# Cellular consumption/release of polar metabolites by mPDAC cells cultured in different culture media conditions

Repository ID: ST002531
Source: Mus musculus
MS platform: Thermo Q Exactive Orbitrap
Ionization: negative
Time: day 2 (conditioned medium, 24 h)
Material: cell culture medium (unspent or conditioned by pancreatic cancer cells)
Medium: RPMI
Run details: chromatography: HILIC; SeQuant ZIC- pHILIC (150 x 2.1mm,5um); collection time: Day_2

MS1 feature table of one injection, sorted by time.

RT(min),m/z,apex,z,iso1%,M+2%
6.19,232.614,4.1e4,-,-,-
6.19,301.902,3.9e4,-,-,-
6.19,108.137,3.7e4,-,-,-
6.19,74.843,3.5e4,-,-,-
6.19,119.947,3.1e4,-,-,-
6.19,74.531,2.7e4,-,-,-
6.21,182.068,8.7e4,-,-,-
6.21,667.983,8.6e4,-,-,-
6.21,553.795,8.0e4,-,-,-
6.21,294.400,7.0e4,-,-,-
6.21,335.015,6.3e4,-,-,-
6.21,260.744,6.0e4,-,-,-
6.21,464.128,5.9e4,-,-,-
6.21,74.207,5.7e4,-,-,-
6.21,260.990,5.5e4,-,-,-
6.21,92.470,5.0e4,-,-,-
6.21,300.123,4.9e4,-,-,-
6.21,340.923,4.9e4,-,-,-
6.21,250.851,4.5e4,-,-,-
6.21,753.656,4.4e4,-,-,-
6.21,115.963,4.3e4,-,-,-
6.21,136.086,4.2e4,-,-,-
6.21,91.041,4.1e4,-,-,-
6.21,88.799,4.1e4,-,-,-
6.21,340.560,4.0e4,-,-,-
6.21,206.023,4.0e4,-,-,-
6.21,206.199,4.0e4,-,-,-
6.21,74.226,3.9e4,-,-,-
6.21,149.316,3.8e4,-,-,-
6.21,97.521,3.6e4,-,-,-
6.21,115.958,3.4e4,-,-,-
6.21,138.017,3.2e4,-,-,-
6.21,137.966,3.1e4,-,-,-
6.21,74.189,2.9e4,-,-,-
6.23,193.000,1.4e5,-,-,-
6.23,136.042,1.4e5,-,-,-
6.23,117.035,6.1e4,-,-,-
6.23,131.085,6.0e4,-,-,-
6.23,662.389,5.9e4,-,-,-
6.23,523.383,5.7e4,-,-,-
6.23,215.066,5.7e4,-,-,-
6.23,168.752,5.1e4,-,-,-
6.23,586.765,5.1e4,-,-,-
6.23,221.008,4.9e4,-,-,-
6.23,165.602,4.6e4,-,-,-
6.23,129.018,4.2e4,-,-,-
6.23,197.527,3.9e4,-,-,-
6.23,79.105,3.8e4,-,-,-
6.23,199.001,3.8e4,-,-,-
6.23,117.436,3.7e4,-,-,-
6.23,395.753,3.5e4,-,-,-
6.23,74.213,3.4e4,-,-,-
6.23,125.902,3.4e4,-,-,-
6.23,113.226,3.0e4,-,-,-
6.23,155.717,2.9e4,-,-,-
6.23,75.477,2.8e4,-,-,-
6.23,74.209,2.3e4,-,-,-
6.25,159.503,1.3e5,-,-,-
6.25,320.087,8.7e4,-,-,-
6.25,132.036,8.7e4,-,-,-
6.25,71.014,6.1e4,-,-,-
6.25,159.563,5.9e4,-,-,-
6.25,463.815,5.7e4,-,-,-
6.25,166.995,5.5e4,-,-,-
6.25,115.954,5.1e4,-,-,-
6.25,115.041,5.0e4,-,-,-
6.25,436.950,4.9e4,-,-,-
6.25,244.966,4.8e4,-,-,-
6.25,115.922,4.7e4,-,-,-
6.25,469.737,4.7e4,-,-,-
6.25,384.520,4.7e4,-,-,-
6.25,360.117,4.6e4,-,-,-
6.25,152.923,4.1e4,-,-,-
6.25,144.137,4.1e4,-,-,-
6.25,340.998,4.0e4,-,-,-
6.25,112.041,4.0e4,-,-,-
6.25,264.921,3.8e4,-,-,-
6.25,205.875,3.7e4,-,-,-
6.25,137.955,3.7e4,-,-,-
6.25,121.884,3.4e4,-,-,-
6.25,329.087,3.4e4,-,-,-
6.25,411.492,3.2e4,-,-,-
6.25,85.173,3.2e4,-,-,-
6.25,85.183,3.1e4,-,-,-
6.25,72.391,2.8e4,-,-,-
6.25,73.602,2.5e4,-,-,-
6.25,138.429,2.4e4,-,-,-
6.27,662.405,5.6e4,-,-,-
6.27,184.705,4.2e4,-,-,-
6.27,85.030,3.8e4,-,-,-
6.27,115.004,3.7e4,-,-,-
6.27,150.204,3.6e4,-,-,-
6.27,167.018,3.3e4,-,-,-
6.29,76.971,1.6e5,-,-,-
6.29,89.037,1.4e5,-,-,-
6.29,90.031,7.0e4,-,-,-
6.29,159.446,4.8e4,-,-,-
6.29,119.313,3.5e4,-,-,-
6.29,237.871,3.2e4,-,-,-
6.29,80.141,3.0e4,-,-,-
6.29,109.795,2.9e4,-,-,-
6.31,89.018,2.4e5,-,-,-
6.31,81.552,3.2e4,-,-,-
6.33,170.041,8.9e4,-,-,-
6.33,129.057,4.9e4,-,-,-
6.35,314.933,6.5e4,-,-,-
6.35,423.973,5.5e4,-,-,-
6.35,339.930,5.3e4,-,-,-
6.35,444.944,5.0e4,-,-,-
6.35,207.947,4.4e4,-,-,-
6.35,98.026,3.5e4,-,-,-
6.35,343.901,3.2e4,-,-,-
6.35,141.925,2.8e4,-,-,-
6.35,348.955,2.7e4,-,-,-
6.35,167.954,2.7e4,-,-,-
6.37,124.985,7.1e4,-,-,-
6.37,159.505,5.3e4,-,-,-
6.37,357.941,3.8e4,-,-,-
6.37,150.922,3.4e4,-,-,-
6.37,340.932,2.7e4,-,-,-
6.37,411.497,1.9e4,-,-,-
6.39,252.886,6.9e4,-,-,-
6.39,243.901,4.5e4,-,-,-
6.39,209.951,4.0e4,-,-,-
6.39,148.971,3.3e4,-,-,-
6.39,186.960,2.1e4,-,-,-
6.41,277.966,6.7e4,-,-,-
6.41,101.982,5.4e4,-,-,-
6.41,160.951,2.5e4,-,-,-
6.41,206.166,2.1e4,-,-,-
6.43,161.915,3.4e4,-,-,-
6.43,129.020,3.0e4,-,-,-
6.43,233.976,2.6e4,-,-,-
6.45,94.984,4.8e4,-,-,-
6.45,112.986,2.0e4,-,-,-
6.47,236.955,2.4e5,1,22,-
6.47,237.952,1.7e5,-,-,-
6.47,315.930,4.2e4,-,-,-
6.47,391.911,3.3e4,-,-,-
6.49,424.000,3.0e4,-,-,-
6.49,356.175,2.4e4,-,-,-
6.51,295.923,3.6e4,-,-,-
6.51,165.080,2.3e4,-,-,-
6.53,149.996,3.2e4,-,-,-
6.53,128.998,2.5e4,-,-,-
6.55,215.067,4.6e4,-,-,-
6.55,220.938,2.5e4,-,-,-
6.55,207.824,2.2e4,-,-,-
6.57,76.971,1.5e5,-,-,-
6.57,115.005,3.8e4,-,-,-
6.57,463.520,2.2e4,-,-,-
6.57,115.954,2.2e4,-,-,-
6.57,138.004,2.1e4,-,-,-
6.57,523.382,2.0e4,-,-,-
6.57,94.993,1.9e4,-,-,-
6.59,136.108,9.2e4,-,-,-
6.59,107.935,3.0e4,-,-,-
6.59,662.405,2.5e4,-,-,-
6.59,553.783,2.1e4,-,-,-
6.59,121.030,2.1e4,-,-,-
6.61,159.503,3.4e4,-,-,-
6.61,283.166,2.5e4,-,-,-
6.61,297.920,2.3e4,-,-,-
6.61,134.974,2.2e4,-,-,-
6.61,206.952,2.0e4,-,-,-
6.63,130.083,1.5e5,-,-,-
6.63,130.084,1.3e5,-,-,-
6.63,334.060,9.3e4,1,16,-
6.63,130.095,6.9e4,-,-,-
6.63,184.969,4.2e4,-,-,-
6.63,130.104,3.6e4,-,-,-
6.63,226.077,3.1e4,-,-,-
6.63,130.096,2.8e4,-,-,-
6.63,130.067,2.6e4,-,-,-
6.63,145.985,2.1e4,-,-,-
6.65,131.085,7.4e4,-,-,-
6.65,130.073,3.9e4,-,-,-
6.65,130.102,3.5e4,-,-,-
6.65,358.883,2.8e4,-,-,-
6.67,76.971,1.9e5,-,-,-
6.67,304.055,1.5e5,-,-,-
6.67,423.972,3.5e4,-,-,-
6.67,130.071,2.7e4,-,-,-
6.67,320.898,2.6e4,-,-,-
6.67,131.036,2.4e4,-,-,-
6.67,201.115,2.3e4,-,-,-
6.67,233.926,2.0e4,-,-,-
6.69,139.027,4.1e4,-,-,-
6.69,355.047,2.7e4,-,-,-
6.69,293.046,2.6e4,-,-,-
6.69,114.020,2.3e4,-,-,-
6.69,156.068,2.0e4,-,-,-
6.71,96.978,1.9e5,-,-,-
6.71,77.015,5.5e4,-,-,-
6.71,96.986,4.9e4,-,-,-
6.71,162.961,3.0e4,-,-,-
6.71,300.873,2.5e4,-,-,-
6.71,125.901,2.3e4,-,-,-
6.73,139.020,1.2e5,-,-,-
6.73,173.959,9.1e4,-,-,-
6.73,310.099,8.9e4,-,-,-
6.73,174.956,7.2e4,-,-,-
6.73,166.083,6.5e4,-,-,-
6.73,80.966,2.8e4,-,-,-
6.73,115.921,2.4e4,-,-,-
6.73,168.051,2.1e4,-,-,-
6.73,336.330,2.1e4,-,-,-
6.75,270.067,3.4e4,-,-,-
6.75,324.008,2.0e4,-,-,-
6.77,126.906,1.4e5,-,-,-
6.77,310.904,3.4e4,-,-,-
6.77,91.041,2.9e4,-,-,-
6.77,133.047,2.8e4,-,-,-
6.77,244.034,2.2e4,-,-,-
6.79,232.927,1.1e5,-,-,-
6.79,400.107,3.4e4,-,-,-
6.79,115.004,3.0e4,-,-,-
6.81,94.984,5.1e4,-,-,-
6.81,208.936,4.3e4,-,-,-
6.81,94.994,2.1e4,-,-,-
6.81,330.864,2.0e4,-,-,-
6.81,119.036,2.0e4,-,-,-
6.82,322.012,1.6e5,1,10,-
6.84,191.033,5.9e4,-,-,-
6.84,161.047,3.8e4,-,-,-
6.84,177.042,2.7e4,-,-,-
6.84,116.026,2.1e4,-,-,-
6.88,299.071,3.8e4,-,-,-
6.88,335.003,2.5e4,-,-,-
6.88,290.896,2.3e4,-,-,-
6.88,297.155,2.2e4,-,-,-
6.88,232.028,2.1e4,-,-,-
6.90,304.007,6.1e4,-,-,-
6.90,411.093,3.9e4,-,-,-
6.90,138.971,3.5e4,-,-,-
6.90,213.015,2.2e4,-,-,-
6.90,377.051,2.2e4,-,-,-
6.90,131.011,2.0e4,-,-,-
6.92,361.970,3.5e4,-,-,-
6.92,137.992,3.3e4,-,-,-
6.92,340.890,2.5e4,-,-,-
6.92,98.790,2.0e4,-,-,-
6.92,115.921,2.0e4,-,-,-
6.94,224.025,1.3e5,-,-,-
6.94,153.062,4.5e4,-,-,-
6.94,463.804,2.3e4,-,-,-
6.94,306.016,2.0e4,-,-,-
6.96,225.067,3.6e4,-,-,-
6.96,85.181,2.3e4,-,-,-
6.96,98.794,2.1e4,-,-,-
6.96,206.170,2.1e4,-,-,-
6.98,133.048,8.7e4,-,-,-
6.98,149.045,2.1e4,-,-,-
7.00,339.203,3.3e4,-,-,-
7.00,270.891,3.1e4,-,-,-
7.00,229.042,2.9e4,-,-,-
7.02,160.028,1.7e5,-,-,-
7.02,128.049,1.4e5,-,-,-
7.02,133.058,8.8e4,-,-,-
7.02,143.917,6.3e4,-,-,-
7.02,423.973,3.8e4,-,-,-
7.02,133.993,3.4e4,-,-,-
7.02,191.021,2.5e4,-,-,-
7.02,100.005,2.2e4,-,-,-
7.02,98.788,2.1e4,-,-,-
7.04,190.011,7.5e4,-,-,-
7.04,115.947,2.6e4,-,-,-
7.04,156.014,2.4e4,-,-,-
7.04,366.170,2.2e4,-,-,-
7.04,158.062,2.1e4,-,-,-
7.06,753.656,3.2e4,-,-,-
7.06,207.963,2.9e4,-,-,-
7.06,261.093,2.6e4,-,-,-
7.06,287.173,2.6e4,-,-,-
7.06,553.760,2.6e4,-,-,-
7.06,73.602,2.4e4,-,-,-
7.06,91.041,2.1e4,-,-,-
7.06,541.270,2.0e4,-,-,-
7.06,436.951,1.9e4,-,-,-
7.08,212.019,6.5e4,-,-,-
7.08,135.946,4.5e4,-,-,-
7.08,131.036,3.4e4,-,-,-
7.08,242.963,2.7e4,-,-,-
7.08,328.978,2.5e4,-,-,-
7.08,150.964,2.0e4,-,-,-
7.10,128.028,1.4e5,-,-,-
7.10,115.921,3.5e4,-,-,-
7.10,250.850,3.4e4,-,-,-
7.10,129.020,3.4e4,-,-,-
7.10,144.137,2.4e4,-,-,-
7.10,125.902,1.9e4,-,-,-
7.12,128.052,2.0e5,-,-,-
7.12,76.971,1.2e5,-,-,-
7.12,350.362,4.2e4,-,-,-
7.12,115.034,4.1e4,-,-,-
7.12,159.440,3.8e4,-,-,-
7.12,98.799,3.1e4,-,-,-
7.12,115.954,3.1e4,-,-,-
7.12,138.003,3.1e4,-,-,-
7.12,206.185,2.8e4,-,-,-
7.12,74.202,2.8e4,-,-,-
7.12,586.769,2.6e4,-,-,-
7.12,115.957,2.5e4,-,-,-
7.12,89.206,2.3e4,-,-,-
7.12,74.204,2.3e4,-,-,-
7.12,86.022,2.2e4,-,-,-
7.12,71.795,2.0e4,-,-,-
7.14,128.020,1.5e5,-,-,-
7.14,128.018,1.1e5,-,-,-
7.14,138.989,8.5e4,-,-,-
7.14,111.021,6.3e4,-,-,-
7.14,232.979,5.1e4,-,-,-
7.14,340.910,4.0e4,-,-,-
7.14,464.101,3.6e4,-,-,-
7.14,98.940,2.3e4,-,-,-
7.14,94.774,2.2e4,-,-,-
7.14,72.391,2.1e4,-,-,-
7.16,523.371,4.6e4,-,-,-
7.16,667.961,4.4e4,-,-,-
7.16,121.005,4.2e4,-,-,-
7.16,256.744,4.0e4,-,-,-
7.16,662.395,3.8e4,-,-,-
7.16,162.539,3.2e4,-,-,-
7.16,586.755,3.1e4,-,-,-
7.16,173.090,2.8e4,-,-,-
7.16,91.031,2.7e4,-,-,-
7.16,121.030,2.6e4,-,-,-
7.16,227.528,2.4e4,-,-,-
7.16,107.017,2.4e4,-,-,-
7.16,97.989,2.2e4,-,-,-
7.16,79.106,2.0e4,-,-,-
7.18,284.079,9.7e4,-,-,-
7.18,327.999,6.6e4,-,-,-
7.18,228.971,5.9e4,-,-,-
7.18,553.791,5.6e4,-,-,-
7.18,159.558,5.1e4,-,-,-
7.18,329.091,3.5e4,-,-,-
7.18,188.418,3.3e4,-,-,-
7.18,211.734,3.0e4,-,-,-
7.18,117.436,2.8e4,-,-,-
7.18,74.843,2.7e4,-,-,-
7.18,98.797,2.7e4,-,-,-
7.18,97.521,2.4e4,-,-,-
7.18,81.197,2.2e4,-,-,-
7.18,74.220,2.2e4,-,-,-
7.18,79.105,2.1e4,-,-,-
7.20,150.018,1.8e5,-,-,-
7.20,159.501,1.0e5,-,-,-
7.20,424.000,9.0e4,-,-,-
7.20,865.184,5.4e4,-,-,-
7.20,423.935,5.3e4,-,-,-
7.20,294.400,4.2e4,-,-,-
7.20,405.977,4.1e4,-,-,-
7.20,753.662,4.1e4,-,-,-
7.20,168.752,3.7e4,-,-,-
7.20,159.442,3.7e4,-,-,-
7.20,340.996,3.5e4,-,-,-
7.20,197.527,3.5e4,-,-,-
7.20,436.949,3.4e4,-,-,-
7.20,115.603,3.4e4,-,-,-
7.20,469.733,3.2e4,-,-,-
7.20,128.692,3.2e4,-,-,-
7.20,184.704,3.2e4,-,-,-
7.20,209.961,3.1e4,-,-,-
7.20,320.557,2.9e4,-,-,-
7.20,108.008,2.8e4,-,-,-
7.20,111.491,2.6e4,-,-,-
7.20,136.086,2.5e4,-,-,-
7.20,395.752,2.5e4,-,-,-
7.20,113.226,2.5e4,-,-,-
7.20,98.790,2.3e4,-,-,-
7.20,80.141,2.2e4,-,-,-
7.20,237.872,2.2e4,-,-,-
7.20,121.235,2.2e4,-,-,-
7.20,201.041,2.1e4,-,-,-
7.22,128.026,1.5e5,-,-,-
7.22,128.016,1.2e5,-,-,-
7.22,267.113,8.1e4,-,-,-
7.22,638.003,7.4e4,-,-,-
7.22,662.405,4.8e4,-,-,-
7.22,523.382,4.7e4,-,-,-
7.22,146.693,3.7e4,-,-,-
7.22,119.313,3.6e4,-,-,-
7.22,244.962,3.6e4,-,-,-
7.22,196.912,3.5e4,-,-,-
7.22,264.922,3.5e4,-,-,-
7.22,192.244,3.1e4,-,-,-
7.22,104.414,3.1e4,-,-,-
7.22,201.636,3.1e4,-,-,-
7.22,115.004,3.0e4,-,-,-
7.22,137.941,3.0e4,-,-,-
7.22,360.118,3.0e4,-,-,-
7.22,90.446,2.9e4,-,-,-
7.22,85.250,2.8e4,-,-,-
7.22,411.496,2.7e4,-,-,-
7.22,107.594,2.6e4,-,-,-
7.22,72.690,2.6e4,-,-,-
7.22,152.924,2.5e4,-,-,-
7.22,93.007,2.4e4,-,-,-
7.22,108.137,2.4e4,-,-,-
